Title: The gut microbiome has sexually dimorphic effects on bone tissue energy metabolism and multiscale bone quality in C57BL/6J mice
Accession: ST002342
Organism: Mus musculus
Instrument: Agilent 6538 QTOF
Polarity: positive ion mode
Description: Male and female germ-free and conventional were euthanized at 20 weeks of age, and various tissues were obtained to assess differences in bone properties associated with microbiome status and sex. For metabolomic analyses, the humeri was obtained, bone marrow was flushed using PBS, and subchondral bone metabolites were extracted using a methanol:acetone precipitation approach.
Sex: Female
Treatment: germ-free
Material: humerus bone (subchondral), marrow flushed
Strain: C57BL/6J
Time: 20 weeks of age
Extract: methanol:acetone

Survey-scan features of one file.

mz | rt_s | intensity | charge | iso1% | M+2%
618.446 | 75 | 6.3e4 | 1 | 37 | -
773.440 | 75 | 6.2e4 | - | - | -
597.336 | 75 | 6.1e4 | - | - | -
794.551 | 75 | 5.4e4 | 1 | 46 | -
754.513 | 75 | 2.4e4 | - | - | -
578.406 | 75 | 2.0e4 | - | - | -
604.438 | 76 | 1.4e6 | 1 | 36 | 8
780.536 | 76 | 6.6e5 | 1 | 44 | 12
556.437 | 76 | 3.0e4 | - | - | -
648.459 | 79 | 2.4e6 | 1 | 35 | 8
662.473 | 79 | 1.2e5 | 1 | 41 | -
192.155 | 79 | 1.2e5 | - | - | -
356.256 | 79 | 1.1e5 | 1 | 19 | -
634.445 | 79 | 2.6e4 | - | - | -
732.542 | 79 | 2.4e4 | - | - | -
400.250 | 79 | 2.3e4 | - | - | -
311.198 | 79 | 1.3e4 | - | - | -
174.143 | 80 | 6.2e4 | - | - | -
838.573 | 80 | 4.9e4 | 1 | 50 | -
298.220 | 80 | 3.7e4 | - | - | -
600.460 | 80 | 3.6e4 | - | - | -
275.107 | 80 | 2.9e4 | - | - | -
444.272 | 80 | 2.5e4 | - | - | -
134.113 | 80 | 2.2e4 | - | - | -
692.488 | 83 | 1.6e6 | 1 | 38 | 9
824.562 | 83 | 3.3e5 | 1 | 43 | 13
706.497 | 83 | 1.2e5 | 1 | 44 | -
678.466 | 83 | 3.5e4 | - | - | -
720.515 | 83 | 1.8e4 | - | - | -
669.410 | 85 | 8.0e5 | 1 | 35 | 9
664.453 | 85 | 5.2e5 | 1 | 39 | 10
685.386 | 85 | 1.6e5 | 1 | 36 | 16
214.136 | 85 | 7.2e4 | - | - | -
683.421 | 85 | 5.2e4 | - | - | -
817.457 | 85 | 5.0e4 | 1 | 46 | -
319.132 | 85 | 3.1e4 | - | - | -
342.244 | 85 | 1.9e4 | - | - | -
400.285 | 85 | 1.4e4 | - | - | -
275.141 | 86 | 5.2e4 | - | - | -
333.182 | 86 | 5.2e4 | - | - | -
644.488 | 86 | 2.7e4 | - | - | -
124.086 | 87 | 1.2e5 | - | - | -
173.076 | 87 | 1.1e5 | - | - | -
174.010 | 87 | 2.7e4 | - | - | -
287.059 | 87 | 2.1e4 | - | - | -
488.298 | 87 | 1.7e4 | - | - | -
245.133 | 87 | 1.2e4 | - | - | -
750.525 | 89 | 7.5e4 | 1 | 44 | -
289.036 | 89 | 4.3e4 | - | - | -
421.196 | 89 | 1.2e4 | - | - | -
736.510 | 90 | 8.2e5 | 1 | 40 | 11
727.449 | 90 | 7.8e4 | 1 | 41 | -
722.495 | 90 | 3.9e4 | 1 | 41 | -
319.169 | 90 | 2.6e4 | - | - | -
713.437 | 91 | 9.9e5 | 1 | 39 | 9
708.476 | 91 | 4.3e5 | 1 | 42 | 10
729.410 | 91 | 1.5e5 | 1 | 38 | 16
195.117 | 94 | 3.6e4 | - | - | -
660.478 | 94 | 1.3e4 | - | - | -
861.487 | 95 | 2.3e4 | 1 | 49 | -
465.222 | 95 | 1.3e4 | - | - | -
363.155 | 97 | 1.8e4 | - | - | -
391.188 | 97 | 1.1e4 | - | - | -
217.267 | 97 | 9.6e3 | - | - | -
771.478 | 98 | 8.1e4 | 1 | 41 | -
766.521 | 98 | 2.8e4 | 1 | 48 | -
787.450 | 98 | 1.2e4 | - | - | -
732.542 | 98 | 1.1e4 | - | - | -
537.333 | 98 | 7.7e3 | - | - | -
773.431 | 100 | 9.8e4 | 1 | 41 | 18
363.189 | 100 | 8.2e3 | - | - | -
757.458 | 101 | 8.4e5 | 1 | 41 | 10
752.509 | 101 | 2.7e5 | 1 | 45 | 12
825.451 | 101 | 1.1e4 | - | - | -
783.542 | 101 | 9.3e3 | - | - | -
710.468 | 104 | 9.4e3 | - | - | -
217.292 | 104 | 9.4e3 | - | - | -
217.097 | 106 | 1.9e6 | 1 | 9 | 1
509.252 | 106 | 1.1e4 | - | - | -
435.215 | 106 | 1.0e4 | - | - | -
815.500 | 109 | 5.9e4 | 1 | 46 | -
831.477 | 109 | 7.0e3 | - | - | -
796.533 | 110 | 1.4e5 | 1 | 47 | 15
810.551 | 110 | 1.7e4 | 1 | 48 | -
884.587 | 110 | 1.7e4 | - | - | -
479.317 | 110 | 1.4e4 | - | - | -
839.580 | 110 | 1.0e4 | - | - | -
801.487 | 112 | 5.4e5 | 1 | 44 | 11
825.561 | 112 | 7.4e4 | - | - | -
124.070 | 112 | 1.1e4 | - | - | -
819.467 | 112 | 9.9e3 | - | - | -
869.473 | 112 | 8.9e3 | - | - | -
218.170 | 112 | 8.3e3 | - | - | -
905.510 | 113 | 7.6e3 | - | - | -
478.313 | 114 | 3.6e4 | - | - | -
753.492 | 114 | 2.4e4 | 1 | 43 | -
239.142 | 117 | 9.3e4 | - | - | -
284.203 | 117 | 9.2e4 | 1 | 16 | -
123.054 | 117 | 4.2e4 | - | - | -
203.011 | 117 | 3.5e4 | - | - | -
912.611 | 117 | 3.1e4 | 1 | 51 | -
133.084 | 117 | 1.3e4 | - | - | -
240.149 | 117 | 1.2e4 | - | - | -
197.001 | 119 | 2.5e4 | - | - | -
407.182 | 119 | 2.2e4 | - | - | -
218.982 | 119 | 2.1e4 | - | - | -
270.992 | 119 | 8.9e3 | - | - | -
135.001 | 120 | 2.9e4 | - | - | -
882.602 | 120 | 1.8e4 | 1 | 47 | -
312.322 | 120 | 1.3e4 | - | - | -
553.275 | 120 | 9.2e3 | - | - | -
854.570 | 120 | 7.4e3 | - | - | -
868.586 | 121 | 1.0e5 | 1 | 51 | 14
859.529 | 121 | 5.0e4 | 1 | 45 | -
340.349 | 121 | 3.1e4 | - | - | -
341.357 | 121 | 9.1e3 | - | - | -
354.958 | 121 | 7.9e3 | - | - | -
845.516 | 123 | 3.8e5 | 1 | 47 | 13
840.558 | 123 | 4.8e4 | 1 | 59 | 19
324.241 | 123 | 3.9e4 | 1 | 29 | -
344.209 | 123 | 1.3e4 | - | - | -
294.932 | 123 | 7.3e3 | - | - | -
434.250 | 124 | 5.4e4 | 2 | 44 | -
296.205 | 124 | 7.5e3 | - | - | -
261.128 | 125 | 3.0e6 | 1 | 10 | 2
797.515 | 125 | 2.6e4 | 1 | 41 | -
430.908 | 125 | 1.9e4 | - | - | -
270.975 | 125 | 1.7e4 | - | - | -
284.290 | 125 | 1.4e4 | - | - | -
124.152 | 125 | 1.4e4 | - | - | -
498.891 | 125 | 1.1e4 | - | - | -
634.865 | 125 | 1.0e4 | - | - | -
702.850 | 125 | 9.8e3 | - | - | -
770.841 | 125 | 7.8e3 | - | - | -
372.238 | 127 | 2.9e4 | 1 | 34 | -
358.222 | 127 | 2.9e4 | 1 | 28 | -
362.924 | 127 | 1.8e4 | - | - | -
566.880 | 127 | 1.2e4 | - | - | -
956.639 | 127 | 7.8e3 | - | - | -
838.824 | 127 | 7.7e3 | - | - | -
226.948 | 128 | 9.5e4 | - | - | -
258.275 | 128 | 2.4e4 | - | - | -
216.918 | 128 | 1.0e4 | - | - | -
315.156 | 128 | 8.5e3 | - | - | -
230.245 | 129 | 6.0e4 | 1 | 18 | -
328.230 | 129 | 3.4e4 | - | - | -
158.959 | 129 | 2.9e4 | - | - | -
283.172 | 129 | 1.7e4 | - | - | -
124.148 | 131 | 1.2e4 | - | - | -
123.154 | 131 | 8.0e3 | - | - | -
597.302 | 131 | 7.4e3 | - | - | -
903.555 | 132 | 3.7e4 | 1 | 50 | -
463.274 | 132 | 2.9e4 | 2 | 52 | -
885.577 | 132 | 1.6e4 | - | - | -
451.212 | 132 | 1.4e4 | - | - | -
583.873 | 132 | 7.9e3 | - | - | -
889.538 | 134 | 2.2e5 | 1 | 46 | 13
456.264 | 134 | 1.6e5 | 2 | 48 | -
104.990 | 134 | 1.2e4 | - | - | -
305.154 | 135 | 1.2e6 | 1 | 14 | 2
102.123 | 135 | 7.4e4 | - | - | -
432.267 | 135 | 1.6e4 | 2 | 51 | -
203.046 | 135 | 1.4e4 | - | - | -
130.155 | 135 | 9.4e3 | - | - | -
515.882 | 135 | 7.7e3 | - | - | -
841.536 | 136 | 2.0e4 | 1 | 40 | -
106.108 | 138 | 9.1e3 | - | - | -
139.100 | 138 | 8.1e3 | - | - | -
137.106 | 139 | 2.6e4 | - | - | -
600.860 | 139 | 9.8e3 | - | - | -
138.101 | 140 | 7.4e4 | - | - | -
532.877 | 140 | 1.0e4 | - | - | -
977.593 | 142 | 2.0e4 | 1 | 57 | -
485.282 | 143 | 4.1e4 | 2 | 50 | -
372.252 | 143 | 3.6e4 | - | - | -
947.577 | 143 | 1.6e4 | 1 | 54 | -
447.901 | 143 | 1.2e4 | - | - | -
349.176 | 144 | 7.5e5 | - | - | -
478.275 | 144 | 1.9e5 | 2 | 50 | -
350.184 | 144 | 1.1e5 | - | - | -
933.562 | 144 | 7.3e4 | 1 | 52 | 18
103.092 | 144 | 2.1e4 | - | - | -
475.799 | 144 | 1.7e4 | - | - | -
327.197 | 144 | 1.3e4 | - | - | -
340.355 | 144 | 1.3e4 | - | - | -
486.264 | 144 | 1.2e4 | - | - | -
495.231 | 144 | 1.1e4 | - | - | -
379.913 | 144 | 8.2e3 | - | - | -
736.831 | 144 | 7.8e3 | - | - | -
668.844 | 144 | 7.6e3 | - | - | -
351.180 | 146 | 2.1e4 | - | - | -
447.894 | 146 | 1.4e4 | - | - | -
212.140 | 146 | 1.3e4 | - | - | -
949.537 | 146 | 8.4e3 | - | - | -
929.596 | 146 | 7.3e3 | - | - | -
243.936 | 147 | 5.3e4 | - | - | -
175.952 | 147 | 1.1e4 | - | - | -
753.826 | 147 | 7.3e3 | - | - | -
365.153 | 149 | 3.2e4 | 1 | 17 | -
454.276 | 149 | 2.9e4 | 2 | 42 | -
